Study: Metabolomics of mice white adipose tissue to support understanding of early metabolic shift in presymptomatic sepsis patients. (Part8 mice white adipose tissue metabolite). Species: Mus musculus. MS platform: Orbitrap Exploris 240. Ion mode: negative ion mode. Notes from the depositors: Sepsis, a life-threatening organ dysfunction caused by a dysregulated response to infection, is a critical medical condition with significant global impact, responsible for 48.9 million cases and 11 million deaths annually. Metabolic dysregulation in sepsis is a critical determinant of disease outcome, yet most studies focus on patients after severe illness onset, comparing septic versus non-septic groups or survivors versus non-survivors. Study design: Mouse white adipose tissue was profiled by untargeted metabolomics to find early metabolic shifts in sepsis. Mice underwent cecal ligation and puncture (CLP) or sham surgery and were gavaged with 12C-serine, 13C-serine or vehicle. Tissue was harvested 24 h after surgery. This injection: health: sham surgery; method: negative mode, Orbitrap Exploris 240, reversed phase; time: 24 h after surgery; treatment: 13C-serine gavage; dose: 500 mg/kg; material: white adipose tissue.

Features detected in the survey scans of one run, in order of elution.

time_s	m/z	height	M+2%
742	390.873	4.7e4	-
742	118.993	3.5e4	-
742	102.957	3.1e4	-
743	276.896	3.5e4	-
743	385.163	2.8e4	-
744	319.890	4.1e4	-
744	166.994	3.6e4	-
744	480.793	2.9e4	-
744	318.798	4.6e4	-
744	553.876	3.2e4	-
744	321.872	3.0e4	-
744	407.879	2.9e4	-
744	369.877	2.8e4	-
745	464.164	9.1e4	-
745	474.193	8.5e4	-
745	454.135	6.3e4	-
745	130.984	3.3e4	-
745	678.797	3.1e4	-
746	414.851	3.9e4	-
746	324.908	3.7e4	-
746	344.864	3.1e4	-
746	403.849	2.9e4	-
746	487.170	2.7e4	-
746	241.914	8.0e4	-
746	83.931	5.4e4	-
746	184.890	4.2e4	-
746	302.874	4.0e4	-
746	201.867	3.9e4	-
746	259.872	3.8e4	-
746	450.842	3.6e4	-
746	181.907	3.6e4	-
746	330.827	3.4e4	-
746	147.935	2.9e4	-
746	679.704	2.9e4	-
746	527.808	2.8e4	-
746	618.735	2.8e4	-
746	433.872	2.8e4	-
747	271.874	4.3e4	-
747	305.870	3.7e4	-
747	790.695	3.5e4	-
747	860.677	3.3e4	-
747	178.904	3.1e4	-
748	219.951	1.2e5	-
748	265.148	4.7e4	-
748	451.808	4.2e4	-
748	171.947	3.9e4	-
748	146.884	3.4e4	-
748	117.000	3.1e4	-
748	187.098	3.1e4	-
748	146.943	3.0e4	-
748	482.811	2.7e4	-
748	251.938	4.3e4	-
748	518.831	4.2e4	-
748	477.779	2.9e4	-
748	292.883	2.8e4	-
749	100.953	3.8e4	-
749	418.846	3.3e4	-
749	337.876	2.7e4	-
749	173.876	3.7e4	-
749	306.924	3.2e4	-
749	136.906	3.2e4	-
750	102.934	8.9e4	-
750	394.817	3.9e4	-
750	112.988	3.7e4	-
750	557.814	2.7e4	-
751	219.845	5.0e4	-
751	176.949	4.0e4	-
751	333.864	3.5e4	-
751	355.850	3.2e4	-
751	748.724	3.2e4	-
751	630.764	3.4e4	-
751	201.866	3.2e4	-
751	123.911	3.2e4	-
752	573.789	5.7e4	-
752	678.796	3.4e4	-
752	556.720	3.3e4	-
753	673.742	4.7e4	-
753	131.944	4.1e4	-
753	343.894	3.2e4	-
753	365.884	4.2e4	-
753	437.814	3.2e4	-
753	290.890	3.1e4	-
754	522.777	4.3e4	-
754	598.854	3.8e4	-
754	159.009	3.8e4	-
754	172.894	3.3e4	-
754	204.974	3.1e4	-
754	744.784	3.1e4	-
754	299.825	2.8e4	-
755	468.816	4.2e4	-
755	550.799	4.0e4	-
755	611.717	3.9e4	-
755	228.897	3.6e4	-
755	455.787	3.5e4	-
755	321.872	3.4e4	-
755	336.846	2.9e4	-
755	330.827	3.4e4	-
755	493.819	3.3e4	-
755	306.908	2.9e4	-
755	350.858	2.8e4	-
